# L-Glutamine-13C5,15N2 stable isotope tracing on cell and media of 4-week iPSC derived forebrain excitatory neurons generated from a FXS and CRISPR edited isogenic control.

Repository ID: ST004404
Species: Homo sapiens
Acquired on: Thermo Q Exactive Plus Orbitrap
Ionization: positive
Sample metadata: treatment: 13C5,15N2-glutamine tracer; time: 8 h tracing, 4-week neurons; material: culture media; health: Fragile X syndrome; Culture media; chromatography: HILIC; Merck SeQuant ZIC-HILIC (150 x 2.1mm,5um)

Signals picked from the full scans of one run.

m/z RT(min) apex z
116.071 12.21 1.8e6 -
74.097 12.36 9.2e6 -
116.071 12.36 1.9e6 -
100.113 12.36 1.1e6 -
90.092 12.36 1.1e6 -
246.181 12.41 4.2e6 1
131.118 12.41 1.1e6 -
87.092 12.43 9.4e5 -
322.077 12.46 6.4e6 1
344.059 12.46 3.7e6 1
367.135 12.46 1.7e6 1
100.113 12.46 1.2e6 -
130.159 12.48 1.6e6 -
147.113 12.50 1.1e7 1
130.086 12.50 6.7e6 1
84.081 12.50 2.8e6 1
153.133 12.50 9.9e5 -
131.118 12.53 1.2e6 -
72.081 12.60 3.1e6 -
111.092 12.60 2.0e6 -
74.097 12.67 8.2e6 -
116.071 12.75 1.9e6 -
171.149 12.89 4.0e6 -
111.092 12.89 2.0e6 -
146.165 12.89 1.3e6 -
74.097 12.94 8.7e6 -
181.139 12.96 6.0e6 -
175.119 12.99 3.8e7 1
116.071 12.99 2.2e6 -
131.118 12.99 1.2e6 -
87.092 12.99 1.0e6 -
74.097 13.01 1.0e7 -
88.076 13.01 6.8e6 -
72.081 13.01 3.4e6 -
130.159 13.01 1.8e6 -
100.113 13.01 1.2e6 -
87.092 13.28 8.4e5 -
74.097 13.35 7.0e6 -
100.113 13.37 1.1e6 -
88.076 13.45 5.0e6 -
72.081 13.59 3.4e6 -
72.082 13.69 3.1e6 -
88.076 13.79 4.5e6 -
116.071 13.81 2.0e6 -
74.097 13.91 6.0e6 -
123.041 13.91 1.5e6 1
164.067 14.00 9.3e5 -
74.097 14.10 7.0e6 -
111.092 14.10 1.4e6 -
74.097 14.17 6.8e6 -
72.081 14.22 4.5e6 -
116.071 14.25 1.8e6 -
171.149 14.32 4.1e6 -
100.113 14.39 1.2e6 -
74.097 14.42 1.0e7 -
111.092 14.42 2.0e6 -
130.159 14.42 1.7e6 -
89.108 14.42 1.3e6 -
72.082 14.44 5.4e6 -
87.092 14.44 1.1e6 -
171.149 14.49 4.2e6 -
74.097 14.68 1.0e7 -
171.149 14.68 4.2e6 -
116.071 14.68 1.8e6 -
184.074 14.68 1.1e6 -
130.159 14.73 2.1e6 -
100.113 14.73 1.4e6 -
87.092 14.73 1.2e6 -
74.097 14.76 1.3e7 -
171.149 14.76 4.3e6 -
111.092 14.76 2.7e6 -
88.076 14.85 7.0e6 -
123.056 14.85 3.5e6 -
87.092 14.88 1.3e6 -
171.149 14.95 4.5e6 -
74.061 14.97 9.4e5 -
88.076 15.02 6.8e6 -
116.071 15.05 1.6e6 -
74.097 15.09 1.3e7 -
88.076 15.12 7.2e6 -
111.092 15.12 2.6e6 -
116.071 15.12 1.6e6 -
158.165 15.24 4.7e6 -
130.159 15.24 1.9e6 -
72.081 15.26 7.7e6 -
88.076 15.31 7.2e6 -
116.071 15.34 1.8e6 -
114.092 15.34 1.6e6 -
87.092 15.34 1.4e6 -
276.196 15.34 1.2e6 -
171.149 15.38 4.4e6 -
130.159 15.41 1.9e6 -
74.097 15.46 1.4e7 -
158.165 15.48 5.6e6 1
72.081 15.53 8.3e6 -
158.165 15.62 5.5e6 -
88.076 15.65 6.8e6 -
100.113 15.75 1.4e6 -
114.092 15.79 1.7e6 -
72.081 15.82 8.7e6 -
116.071 15.82 1.8e6 -
87.092 15.87 1.2e6 -
171.149 15.91 4.4e6 -
158.165 16.01 3.7e6 -
114.092 16.01 1.6e6 -
130.159 16.03 2.0e6 -
171.149 16.06 4.2e6 -
74.061 16.08 1.0e6 -
72.082 16.13 1.0e7 -
88.076 16.13 7.4e6 -
130.159 16.15 2.1e6 -
88.076 16.23 7.1e6 -
72.081 16.30 1.3e7 -
130.159 16.37 1.9e6 -
87.092 16.37 1.3e6 -
